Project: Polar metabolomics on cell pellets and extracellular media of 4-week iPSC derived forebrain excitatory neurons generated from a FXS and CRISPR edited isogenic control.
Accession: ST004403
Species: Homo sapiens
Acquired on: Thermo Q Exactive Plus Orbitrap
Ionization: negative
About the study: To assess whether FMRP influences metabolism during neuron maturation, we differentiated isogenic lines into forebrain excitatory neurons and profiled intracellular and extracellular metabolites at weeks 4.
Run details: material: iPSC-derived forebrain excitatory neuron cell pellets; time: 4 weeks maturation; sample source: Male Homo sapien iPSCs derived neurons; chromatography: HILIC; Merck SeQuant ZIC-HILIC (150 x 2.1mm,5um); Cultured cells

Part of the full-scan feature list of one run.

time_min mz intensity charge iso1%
6.16 122.054 5.7e4 - -
6.16 139.975 5.4e4 - -
6.19 255.133 2.0e5 - -
6.19 116.066 1.4e5 - -
6.19 192.023 1.4e5 - -
6.19 156.063 6.1e4 - -
6.19 174.062 5.3e4 - -
6.19 140.034 5.3e4 - -
6.21 294.994 1.5e5 - -
6.21 290.037 8.8e4 - -
6.21 194.939 8.8e4 - -
6.21 262.029 5.4e4 - -
6.23 135.970 1.0e5 - -
6.23 151.039 6.6e4 - -
6.26 116.066 2.5e5 - -
6.26 96.976 2.1e5 - -
6.26 173.957 1.6e5 - -
6.26 80.010 8.7e4 - -
6.26 181.072 6.9e4 - -
6.26 189.004 5.4e4 - -
6.26 253.117 8.9e4 - -
6.28 154.946 4.3e5 - -
6.28 158.126 7.7e4 - -
6.28 84.044 5.9e4 - -
6.28 131.070 5.9e4 - -
6.28 78.966 5.4e4 - -
6.28 144.019 5.3e4 - -
6.31 125.035 4.5e5 - -
6.31 116.075 3.5e5 - -
6.31 152.995 1.7e5 - -
6.31 116.111 1.3e5 - -
6.31 104.024 1.3e5 - -
6.31 116.034 1.2e5 - -
6.31 94.040 1.0e5 - -
6.31 170.082 7.2e4 - -
6.31 139.975 6.8e4 - -
6.31 164.065 6.2e4 - -
6.31 127.014 5.9e4 - -
6.31 99.044 5.7e4 - -
6.33 259.130 1.1e5 - -
